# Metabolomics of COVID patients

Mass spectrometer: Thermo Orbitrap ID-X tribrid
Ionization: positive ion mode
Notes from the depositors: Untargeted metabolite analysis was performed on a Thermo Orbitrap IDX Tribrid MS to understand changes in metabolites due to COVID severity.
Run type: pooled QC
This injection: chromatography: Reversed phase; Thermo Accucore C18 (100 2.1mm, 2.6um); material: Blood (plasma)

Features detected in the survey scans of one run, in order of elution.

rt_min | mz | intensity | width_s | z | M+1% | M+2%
5.60 | 132.066 | 1.1e6 | 152 | - | - | -
5.61 | 475.014 | 1.1e6 | 9 | - | - | -
5.61 | 123.044 | 4.8e5 | 6 | - | - | -
5.61 | 214.090 | 3.2e5 | 17 | - | - | -
5.61 | 475.515 | 2.5e5 | 7 | - | - | -
5.62 | 316.122 | 1.9e5 | 5 | - | - | -
5.63 | 313.085 | 7.4e5 | 6 | 1 | 23 | -
5.63 | 235.087 | 5.1e5 | 7 | - | - | -
5.63 | 269.059 | 1.8e5 | 6 | - | - | -
5.64 | 475.265 | 5.4e5 | 8 | - | - | -
5.64 | 120.045 | 2.2e5 | 6 | - | - | -
5.64 | 111.055 | 1.7e5 | 23 | - | - | -
5.65 | 102.055 | 2.1e6 | 10 | - | - | -
5.65 | 638.100 | 1.6e5 | 54 | - | - | -
5.66 | 194.079 | 7.8e5 | 4 | - | - | -
5.67 | 251.049 | 3.8e5 | 5 | - | - | -
5.67 | 315.134 | 2.2e5 | 5 | - | - | -
5.67 | 154.086 | 1.5e5 | 5 | - | - | -
5.68 | 293.089 | 1.5e6 | 17 | - | - | -
5.68 | 245.186 | 5.5e5 | 5 | - | - | -
5.68 | 256.049 | 1.6e5 | 4 | - | - | -
5.72 | 294.096 | 9.8e5 | 24 | - | - | -
5.72 | 330.191 | 8.4e5 | 6 | 1 | 22 | -
5.73 | 102.055 | 1.9e6 | 7 | - | - | -
5.73 | 379.203 | 8.8e5 | 9 | 2 | 39 | -
5.73 | 302.196 | 1.6e5 | 12 | - | - | -
5.75 | 170.118 | 7.1e5 | 7 | - | - | -
5.75 | 312.136 | 8.0e5 | 6 | - | - | -
5.75 | 294.096 | 6.7e5 | 2 | - | - | -
5.76 | 263.139 | 9.7e5 | 6 | 1 | 14 | -
5.77 | 293.090 | 1.2e6 | 7 | 1 | 7 | -
5.77 | 148.039 | 1.9e5 | 11 | - | - | -
5.78 | 169.076 | 2.9e5 | 9 | - | - | -
5.79 | 331.045 | 2.0e6 | 190 | - | - | -
5.79 | 294.096 | 8.9e5 | 43 | - | - | -
5.80 | 100.076 | 7.2e5 | 38 | - | - | -
5.80 | 147.113 | 2.9e5 | 86 | - | - | -
5.81 | 293.108 | 1.2e6 | 13 | - | - | -
5.82 | 152.071 | 6.6e5 | 26 | - | - | -
5.83 | 275.147 | 4.9e5 | 4 | - | - | -
5.83 | 253.165 | 3.1e5 | 4 | - | - | -
5.83 | 366.206 | 2.0e5 | 6 | - | - | -
5.83 | 293.119 | 1.8e5 | 4 | - | - | -
5.85 | 202.086 | 8.8e5 | 6 | 1 | 14 | -
5.86 | 232.028 | 5.6e5 | 21 | - | - | -
5.87 | 293.090 | 1.4e6 | 6 | - | - | -
5.87 | 159.076 | 1.3e6 | 7 | - | - | -
5.87 | 219.113 | 1.1e6 | 6 | 1 | 18 | -
5.87 | 101.009 | 6.4e5 | 75 | - | - | -
5.87 | 233.113 | 6.2e5 | 60 | - | - | -
5.87 | 224.084 | 2.4e5 | 6 | - | - | -
5.87 | 235.085 | 7.8e5 | 16 | - | - | -
5.87 | 114.128 | 7.5e5 | 6 | - | - | -
5.87 | 289.126 | 3.1e5 | 5 | - | - | -
5.88 | 293.089 | 1.4e6 | 9 | - | - | -
5.88 | 160.133 | 9.6e5 | 6 | - | - | -
5.88 | 84.045 | 4.6e5 | 136 | - | - | -
5.88 | 153.127 | 2.5e5 | 5 | - | - | -
5.89 | 151.021 | 2.8e5 | 5 | - | - | -
5.90 | 102.055 | 1.9e6 | 6 | - | - | -
5.90 | 160.060 | 1.9e6 | 10 | - | - | -
5.90 | 120.056 | 3.4e5 | 4 | - | - | -
5.90 | 293.120 | 2.0e5 | 13 | - | - | -
5.91 | 293.108 | 1.2e6 | 17 | - | - | -
5.92 | 430.092 | 2.7e5 | 6 | - | - | -
5.92 | 173.536 | 1.7e5 | 18 | - | - | -
5.92 | 265.116 | 1.6e5 | 3 | - | - | -
5.93 | 254.059 | 1.8e5 | 11 | - | - | -
5.94 | 413.142 | 7.0e5 | 5 | 1 | 18 | -
5.94 | 332.048 | 3.0e5 | 16 | - | - | -
5.95 | 260.186 | 1.7e5 | 8 | - | - | -
5.96 | 235.086 | 5.7e5 | 2 | - | - | -
5.96 | 365.157 | 5.2e5 | 5 | 1 | 27 | -
5.96 | 372.259 | 2.5e5 | 6 | - | - | -
5.97 | 183.078 | 7.4e5 | 4 | 2 | 12 | -
5.97 | 238.099 | 5.0e5 | 7 | - | - | -
5.97 | 235.104 | 2.3e5 | 17 | - | - | -
5.98 | 317.056 | 2.1e5 | 34 | - | - | -
5.99 | 102.055 | 1.8e6 | 5 | 1 | 6 | -
5.99 | 175.533 | 1.8e5 | 9 | - | - | -
5.99 | 340.175 | 1.6e5 | 5 | - | - | -
5.99 | 379.136 | 3.1e5 | 5 | - | - | -
5.99 | 166.528 | 2.3e5 | 27 | - | - | -
6.00 | 341.180 | 2.0e6 | 5 | 1 | 13 | -
6.00 | 386.238 | 2.1e5 | 3 | - | - | -
6.01 | 190.067 | 4.1e5 | 4 | - | - | -
6.02 | 319.165 | 7.3e5 | 6 | - | - | -
6.04 | 387.729 | 2.5e5 | 4 | - | - | -
6.06 | 175.031 | 1.2e6 | 159 | - | - | -
6.07 | 166.026 | 1.9e6 | 12 | - | - | -
6.07 | 102.055 | 1.7e6 | 3 | - | - | -
6.07 | 101.009 | 6.8e5 | 9 | - | - | -
6.07 | 131.086 | 2.9e5 | 45 | - | - | -
6.07 | 196.085 | 1.9e5 | 5 | - | - | -
6.07 | 218.085 | 1.7e5 | 18 | - | - | -
6.09 | 159.076 | 1.2e6 | 11 | 1 | 7 | -
6.10 | 293.089 | 1.2e6 | 16 | - | - | -
6.11 | 338.150 | 2.7e5 | 5 | - | - | -
6.11 | 286.180 | 1.8e5 | 6 | - | - | -
6.11 | 246.185 | 1.6e5 | 4 | - | - | -
